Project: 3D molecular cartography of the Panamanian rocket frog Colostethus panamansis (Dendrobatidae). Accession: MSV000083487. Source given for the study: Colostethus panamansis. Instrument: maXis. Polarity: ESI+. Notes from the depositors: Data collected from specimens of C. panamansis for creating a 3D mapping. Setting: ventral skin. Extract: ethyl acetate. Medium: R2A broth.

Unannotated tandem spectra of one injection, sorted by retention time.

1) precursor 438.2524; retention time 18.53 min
99.062:5 131.067:6 138.057:10 139.992:5 140.069:17 145.074:7 147.091:100 147.139:5 148.096:11 162.087:5 166.049:22 173.021:4 181.080:7 183.072:5 184.060:96 185.071:9 194.076:4 194.117:4 203.095:5 204.175:6 207.029:7 220.986:6 231.055:5 235.087:6 251.174:6 265.108:5 267.179:5 274.184:12 292.191:46 293.194:13 297.962:5 321.164:6 323.150:7 392.200:6 393.320:6 420.508:5

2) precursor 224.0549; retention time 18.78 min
109.100:43 161.099:45 165.021:37 165.064:63 182.122:44 190.941:35 191.000:91 204.089:45 206.091:48 207.030:100 209.011:87 210.014:46 210.987:39

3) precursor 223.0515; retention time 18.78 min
103.942:45 125.052:81 152.110:53 169.960:57 175.114:50 197.179:49 204.114:47 204.143:50 208.030:100 209.005:72

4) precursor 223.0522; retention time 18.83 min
113.018:22 113.935:20 119.049:19 122.104:25 129.103:19 137.960:18 148.961:29 152.102:19 153.061:23 158.063:18 163.118:16 169.032:31 190.999:30 192.005:41 196.977:19 207.030:100 208.031:23 209.009:94 209.943:20 210.002:26 213.014:20

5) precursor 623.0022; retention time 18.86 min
267.939:5 269.938:6 287.948:5 288.936:4 289.944:7 290.924:6 291.939:4 311.950:4 331.954:17 349.965:4 351.955:10 353.955:4 373.960:4 393.969:22 413.976:19 415.977:19 416.960:4 455.988:22 457.980:7 475.995:21 476.997:4 477.991:41 478.981:5 540.005:100 541.007:11 558.016:28 559.024:4

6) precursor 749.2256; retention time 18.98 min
116.073:44 124.045:30 163.069:32 165.091:36 168.970:38 194.088:31 196.039:27 249.012:26 253.157:25 290.036:32 329.145:29 363.134:33 365.194:31 373.138:27 375.235:37 380.228:29 417.065:37 425.076:28 442.057:25 446.167:29 482.422:25 533.203:27 569.273:40 613.273:30 616.021:26 635.251:29 659.272:100 660.259:29 660.310:26 661.281:27 667.091:26 703.263:32 704.436:34 729.983:25 746.064:35 747.374:25

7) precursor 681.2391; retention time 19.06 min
95.083:21 123.039:24 123.081:19 137.057:27 137.128:28 157.084:22 173.077:28 179.066:22 184.146:31 204.042:22 236.059:20 245.023:20 255.110:29 263.143:21 277.137:23 282.111:19 292.951:27 298.143:20 311.185:21 330.243:44 337.228:30 339.139:24 389.318:23 411.016:21 465.309:21 475.031:21 478.128:21 495.270:29 510.192:28 545.276:38 547.319:37 591.278:100 592.283:32 628.735:20 635.266:67 636.278:34

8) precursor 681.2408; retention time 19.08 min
97.066:12 109.098:11 115.072:22 117.095:12 121.099:11 125.059:11 128.082:13 137.099:16 140.069:22 154.054:16 173.079:28 174.077:16 179.066:11 198.051:13 215.166:11 236.112:13 271.106:13 322.314:11 343.215:17 344.021:11 366.193:13 407.231:11 423.189:12 440.219:15 451.185:11 460.084:11 491.428:15 545.280:30 589.265:46 591.278:100 592.282:46 605.084:11 635.267:21 636.276:12 646.250:11 679.468:11

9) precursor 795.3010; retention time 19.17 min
115.072:49 120.966:56 147.001:71 164.082:54 176.096:48 181.162:56 202.120:44 211.064:51 221.072:52 238.856:64 241.158:72 250.132:54 287.138:47 305.104:60 309.165:44 335.173:51 347.193:46 360.102:44 365.197:58 391.198:72 397.177:51 401.221:50 432.999:54 441.205:45 483.237:45 493.422:50 564.217:53 589.317:51 625.292:48 659.340:82 705.348:72 706.382:49 729.320:50 737.572:59 749.352:100 793.009:51

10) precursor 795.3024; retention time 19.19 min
158.088:29 193.080:32 195.097:26 207.136:36 237.112:33 246.104:27 259.054:31 273.973:34 277.209:30 283.103:30 284.265:28 288.152:33 319.147:33 329.192:38 335.247:35 337.222:26 338.239:31 339.262:28 341.164:32 349.157:30 363.008:25 364.144:29 367.193:42 475.429:30 491.216:29 533.307:31 537.319:31 617.560:28 659.342:28 705.343:100 706.332:29 708.291:33 737.453:28 749.349:80 751.355:28 793.358:38

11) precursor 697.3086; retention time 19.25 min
95.087:52 99.080:48 132.984:54 139.076:44 161.085:49 183.074:55 233.179:48 237.114:51 241.147:51 243.097:49 253.108:42 257.070:50 267.117:64 271.033:38 279.051:45 292.137:39 309.160:57 319.225:39 320.220:40 321.143:52 324.079:53 336.216:53 337.102:40 337.236:41 341.163:43 351.182:51 353.166:53 381.191:41 406.983:61 426.176:44 551.331:52 634.229:39 651.326:64 652.385:49 687.155:39 695.481:100

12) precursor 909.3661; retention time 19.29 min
169.049:49 181.078:60 195.209:49 197.072:52 217.081:59 229.150:64 235.128:57 251.126:48 255.022:52 272.042:53 288.153:47 327.223:54 357.190:49 377.225:52 401.169:46 402.203:62 412.297:50 433.215:53 440.367:45 458.229:54 464.240:72 479.249:49 539.178:61 539.241:55 550.918:49 583.222:51 593.994:63 662.459:46 776.512:46 793.539:44 819.430:100 820.415:50 847.335:44 891.584:48 907.794:50 907.838:46

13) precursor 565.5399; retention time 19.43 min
109.063:8 179.048:7 181.077:6 182.125:6 193.136:6 203.101:7 206.087:6 209.090:9 227.022:7 254.940:6 271.112:6 281.299:15 282.275:100 283.280:12 285.306:6 287.086:7 293.204:6 295.192:6 299.122:6 299.303:15 300.307:6 300.333:9 301.184:6 303.095:6 307.155:6 308.844:6 309.195:6 309.327:17 310.306:87 311.313:26 312.311:12 322.285:7 489.282:8 563.343:7 563.420:6 563.551:6

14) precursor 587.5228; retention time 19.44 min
97.102:44 113.059:68 123.044:87 125.130:39 127.043:37 133.106:62 137.052:34 155.104:41 165.126:40 173.079:86 187.035:36 191.957:35 197.083:57 237.079:34 251.010:44 257.750:38 267.146:39 281.206:47 287.143:45 289.196:51 301.184:56 307.182:53 321.201:38 322.300:66 326.181:38 326.976:35 367.223:48 406.285:34 411.091:35 421.213:37 428.359:36 524.246:44 527.442:40 542.271:34 553.221:41 558.014:100

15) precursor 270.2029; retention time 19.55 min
95.086:9 98.058:5 110.058:7 111.103:8 121.070:8 123.080:6 126.087:13 137.093:7 138.089:6 140.104:20 155.077:8 167.113:14 168.102:31 176.119:8 179.112:7 182.079:5 196.138:7 200.122:6 202.143:6 207.150:34 208.155:5 211.097:6 225.158:100 226.143:20 230.142:18 240.139:5 250.247:6

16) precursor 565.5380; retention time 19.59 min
117.066:6 125.091:5 140.066:5 176.067:5 181.050:5 195.103:6 197.080:6 227.089:6 250.127:6 253.093:5 258.829:5 273.142:6 276.236:4 282.241:6 282.279:59 283.277:14 284.283:7 296.298:6 299.305:19 300.311:6 303.160:5 309.122:6 309.326:14 310.310:100 311.319:15 313.169:5 320.250:5 327.334:20 328.341:9 331.204:5 339.350:5 360.321:6 377.277:5 477.214:9 493.338:5 563.387:6

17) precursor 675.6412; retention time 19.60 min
97.064:8 97.079:6 97.099:7 111.087:7 125.062:8 125.130:7 139.145:8 147.009:6 163.147:8 167.090:7 195.120:8 198.187:8 209.193:10 240.230:7 252.990:6 264.130:7 268.258:11 269.263:8 279.133:8 283.292:6 303.302:25 321.274:7 321.312:30 337.240:18 338.172:7 338.339:100 339.340:18 340.356:8 386.967:7 398.204:7 425.318:6 428.992:7 615.578:7 632.332:6 673.346:9 673.515:6

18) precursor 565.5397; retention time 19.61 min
107.085:5 119.085:9 121.065:5 123.119:6 145.077:5 165.050:8 165.084:5 166.160:6 193.086:9 228.092:5 229.048:14 229.111:6 230.046:9 237.111:6 267.125:5 268.170:6 281.296:16 282.277:100 283.286:15 284.289:6 299.302:33 300.308:5 309.320:19 310.311:85 310.382:5 311.315:25 327.333:8 328.333:8 337.121:5 360.331:14 361.321:8 419.290:7 549.230:6 563.354:5 563.457:5 563.500:5

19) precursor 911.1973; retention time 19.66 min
103.078:20 120.014:7 129.075:8 163.114:7 173.019:5 175.131:6 181.084:12 200.857:6 200.954:7 217.113:5 232.102:8 269.146:7 284.983:6 295.075:5 317.207:6 319.223:6 333.123:5 338.068:5 350.261:6 417.069:5 440.161:7 477.133:7 491.302:5 539.333:8 554.005:100 555.016:7 556.009:7 647.448:5 659.372:8 742.315:5 742.761:5 828.095:5 854.929:6 909.397:15 909.565:6 909.619:11

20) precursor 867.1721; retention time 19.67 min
103.073:11 120.012:4 123.042:5 133.120:5 135.033:6 180.988:5 198.083:5 203.081:5 221.111:4 225.147:4 232.985:4 251.096:4 251.191:5 268.154:4 299.068:4 309.127:4 339.176:7 342.019:4 356.069:4 359.041:4 403.263:5 417.302:4 473.245:5 485.399:4 502.228:6 529.239:5 545.221:5 554.010:100 555.007:11 556.007:13 567.462:4 571.287:5 642.048:8 665.047:4 828.582:4 850.190:5

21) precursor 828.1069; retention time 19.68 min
97.030:58 112.047:33 120.102:38 170.110:33 182.076:31 267.127:34 271.108:43 273.135:57 282.907:33 283.119:39 287.154:30 293.146:31 295.160:39 300.065:31 306.098:31 311.148:44 311.229:36 312.205:30 330.188:100 345.160:36 366.214:31 428.999:30 443.317:31 455.125:31 466.158:36 479.049:36 497.320:30 553.998:46 555.023:52 566.215:30 633.433:32 668.502:32 793.533:32 811.376:32 825.591:55 826.360:34

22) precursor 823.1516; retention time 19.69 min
100.074:7 103.080:8 109.091:6 135.118:6 153.056:7 197.053:8 209.115:6 275.162:6 289.284:7 303.062:8 311.297:9 313.279:6 325.234:6 335.216:7 337.158:7 363.003:7 409.168:7 411.193:7 421.203:8 427.095:9 463.265:8 484.297:6 519.191:6 553.249:6 554.007:100 555.005:20 557.207:6 559.512:7 583.352:6 642.056:10 683.330:6 737.685:6 767.064:6 806.176:8 820.571:10 821.394:7

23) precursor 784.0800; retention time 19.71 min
95.087:46 103.077:35 111.082:55 141.052:34 154.967:33 155.065:43 169.093:35 181.155:37 186.055:33 209.117:41 221.077:33 229.099:72 233.154:33 237.115:33 255.156:44 276.122:34 286.161:99 287.164:55 293.131:33 297.311:31 299.096:33 323.263:38 365.192:34 367.182:36 374.742:37 389.157:30 411.217:35 451.318:31 480.248:33 554.013:100 556.006:39 569.450:31 604.631:33 621.235:36 688.336:34 724.037:42

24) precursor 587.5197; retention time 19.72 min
109.102:66 113.068:100 123.040:53 131.036:57 143.115:58 151.125:63 191.026:67 195.069:59 203.035:59 212.114:59 225.069:64 247.166:50 250.166:69 251.128:65 258.929:75 269.110:65 277.137:71 288.910:59 301.180:56 306.233:52 308.263:59 319.229:56 331.183:50 335.180:54 388.102:55 403.323:73 435.992:58 436.279:78 441.213:58 460.296:83 469.199:52 506.318:57 525.460:67 558.033:51 584.281:71 585.364:58

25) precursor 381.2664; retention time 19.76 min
103.125:9 121.110:9 126.092:17 128.103:8 152.106:7 157.104:7 163.032:8 166.083:10 178.088:8 180.110:12 191.143:7 206.083:12 206.120:7 207.103:9 209.078:7 225.156:15 233.137:7 234.111:32 235.135:7 236.130:16 237.072:8 237.129:7 263.131:13 279.172:31 291.167:50 292.173:22 295.198:11 299.305:8 308.186:7 321.231:8 322.177:7 323.102:8 323.214:7 336.225:100 337.230:22 379.209:8

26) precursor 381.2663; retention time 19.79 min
112.077:23 126.093:21 139.072:9 141.056:7 150.090:7 157.132:9 168.110:8 175.035:8 178.091:19 178.128:11 179.092:8 180.118:9 182.118:9 191.078:8 206.117:7 209.075:16 225.157:33 232.064:9 234.114:29 236.121:15 250.138:8 263.175:9 267.196:8 279.176:8 280.106:7 280.167:14 291.169:100 292.177:29 294.115:7 336.232:83 337.235:21 343.221:7 344.228:7 351.904:8 379.279:8 379.325:8

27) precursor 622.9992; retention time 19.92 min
204.972:5 245.939:5 247.931:5 289.943:10 290.929:5 291.933:6 311.945:4 329.955:8 331.950:14 351.960:10 353.954:4 373.963:6 393.970:25 395.964:6 411.982:5 413.977:19 415.970:14 455.987:19 457.987:8 475.992:25 477.986:32 478.985:10 494.007:5 519.993:5 540.007:100 541.003:10 558.018:37 559.016:5

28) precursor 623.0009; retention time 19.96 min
103.010:5 269.939:5 289.944:8 311.942:5 329.955:10 331.954:13 333.953:6 351.962:10 353.947:4 373.958:5 391.975:5 393.971:24 394.962:7 413.973:11 415.975:14 416.956:4 455.985:19 456.999:4 475.993:25 477.985:29 479.011:4 540.003:100 541.007:9 558.014:32 559.018:4 559.519:4 621.408:4

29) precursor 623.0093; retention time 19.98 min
101.068:9 267.938:11 269.959:9 286.042:9 289.949:20 290.933:10 291.910:14 307.177:9 310.010:11 331.943:19 351.964:9 374.026:9 387.235:9 393.975:30 413.998:17 415.864:9 415.980:20 435.971:10 455.978:16 457.939:9 458.002:15 475.997:27 477.950:28 477.988:40 478.050:14 478.105:13 478.944:11 478.984:14 493.998:11 539.816:10 540.019:100 540.086:15 540.153:10 541.011:10 542.015:11 558.034:21

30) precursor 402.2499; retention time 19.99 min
95.065:8 103.117:8 109.107:7 127.071:10 149.012:8 149.029:21 166.042:23 168.033:11 179.061:8 197.093:6 229.141:7 239.210:8 255.070:8 262.222:12 262.243:13 264.168:7 264.191:7 264.232:16 283.267:7 287.144:6 288.095:7 292.233:8 292.267:31 336.230:13 336.258:7 338.155:8 338.184:6 338.269:100 339.273:20 340.277:7 343.218:20 359.205:7 363.216:6 399.305:12 399.379:6 400.308:12

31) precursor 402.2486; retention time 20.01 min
102.056:7 109.105:6 121.093:5 123.046:5 123.079:4 132.989:4 144.991:3 147.096:4 149.029:17 154.165:4 166.053:21 181.083:3 189.043:4 197.068:3 214.975:4 224.007:4 233.115:4 237.226:4 262.255:7 264.231:5 292.264:25 293.275:7 314.217:3 319.224:3 330.156:4 331.222:3 338.268:100 339.266:26 340.280:3 343.153:4 343.235:7 345.248:4 386.227:5 399.299:6 400.288:6 400.304:8

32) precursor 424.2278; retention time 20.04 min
133.083:9 141.990:11 152.029:23 152.852:9 153.000:17 158.965:13 165.050:9 169.034:9 180.054:8 185.116:11 188.032:46 189.038:12 190.033:11 193.087:10 197.073:9 209.074:9 211.157:8 233.071:9 234.121:9 236.123:11 237.112:9 256.259:12 262.148:8 263.135:9 270.158:9 276.163:23 294.171:8 295.154:9 298.164:12 333.237:27 334.255:10 360.247:100 361.254:31 379.225:15 382.238:9 422.238:12

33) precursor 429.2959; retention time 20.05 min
96.093:22 149.101:14 153.033:14 158.961:46 176.067:17 181.076:14 191.101:17 192.139:13 193.083:13 223.087:15 226.957:22 248.154:17 265.086:13 271.174:13 295.113:13 296.258:16 298.067:21 298.167:47 299.173:14 300.159:14 311.292:26 317.126:13 325.217:13 336.225:14 339.906:13 361.252:14 373.263:23 382.243:33 383.245:23 393.113:21 409.283:22 427.243:14 427.301:100

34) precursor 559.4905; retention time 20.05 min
96.925:18 121.063:17 125.090:19 138.916:23 158.964:33 161.005:17 167.031:17 173.076:25 175.031:18 181.072:17 195.090:32 205.038:22 207.024:18 216.925:28 223.057:16 225.064:24 226.948:67 251.031:23 251.129:17 262.941:21 277.111:24 292.052:17 297.054:21 335.191:20 338.167:26 338.241:41 357.224:17 382.225:55 383.220:17 386.952:17 441.266:19 446.226:100 513.398:18 557.356:26 557.423:19 557.494:38

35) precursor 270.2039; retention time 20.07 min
98.063:11 103.125:5 105.073:4 123.101:3 124.074:4 124.112:4 126.093:8 135.092:3 138.087:5 138.124:3 140.106:10 148.083:5 167.116:29 168.102:42 169.094:6 181.139:4 188.116:5 189.114:3 207.153:9 214.084:4 224.128:14 224.159:3 225.162:100 226.152:15 227.113:5 227.153:3 230.176:3 235.136:3 238.096:3 268.264:4

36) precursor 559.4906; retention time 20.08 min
96.922:22 109.102:23 132.983:41 137.053:26 138.902:23 158.964:26 178.073:21 181.085:33 205.993:22 215.127:25 216.926:72 217.112:27 225.015:33 226.947:62 240.941:23 245.111:36 252.032:23 258.132:26 261.102:22 263.045:22 265.097:22 297.242:25 303.068:33 317.206:29 321.240:30 338.164:22 362.923:24 382.221:25 400.977:25 436.961:22 446.234:100 447.235:30 501.463:22 503.417:28 515.311:42 557.402:37

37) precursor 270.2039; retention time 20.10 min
98.062:13 109.079:4 126.094:10 139.129:5 140.106:12 141.107:5 151.099:4 155.062:4 167.118:20 168.081:5 168.103:31 169.100:6 169.124:5 171.113:5 179.109:10 180.139:6 182.133:4 196.134:4 197.176:4 207.143:13 208.145:8 210.992:6 225.159:100 226.144:11 226.167:17 227.142:5 231.133:5 268.218:4

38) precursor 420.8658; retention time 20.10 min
117.989:5 142.031:8 149.998:5 151.145:5 152.029:5 158.965:27 162.047:6 163.015:5 174.013:5 177.088:6 188.037:21 195.096:5 201.087:7 208.097:5 216.924:37 221.053:12 226.951:20 244.057:6 247.126:5 262.140:5 293.137:6 305.242:7 333.233:11 351.183:5 351.810:5 352.093:5 356.213:17 360.250:100 361.188:5 361.275:6 376.180:7 406.261:7 409.222:15 418.338:7 419.206:7 419.240:9

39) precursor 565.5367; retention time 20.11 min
100.078:5 104.995:3 117.989:4 131.011:5 158.964:19 163.030:4 176.066:9 178.898:5 226.952:48 229.834:4 241.134:4 265.104:4 281.309:4 282.279:100 283.280:9 284.123:4 289.007:4 293.925:4 299.307:18 300.309:9 304.875:4 309.323:13 310.309:83 311.324:8 320.908:5 327.166:4 327.335:11 361.251:5 365.251:4 382.227:13 385.286:4 401.360:4 431.208:4 446.229:9 545.351:4 563.381:5

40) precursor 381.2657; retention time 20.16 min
107.959:11 126.088:36 148.088:13 167.013:12 167.103:12 176.034:12 179.137:12 180.097:17 184.982:12 192.081:10 204.986:10 205.090:14 207.112:13 218.124:12 223.140:24 225.157:46 234.109:63 236.119:11 237.107:23 262.138:11 263.132:18 267.138:10 279.171:59 291.173:82 292.177:52 297.157:11 306.200:12 317.179:16 336.229:100 337.232:27 338.234:12 345.115:13 363.217:10 379.124:10 379.304:11 379.378:11
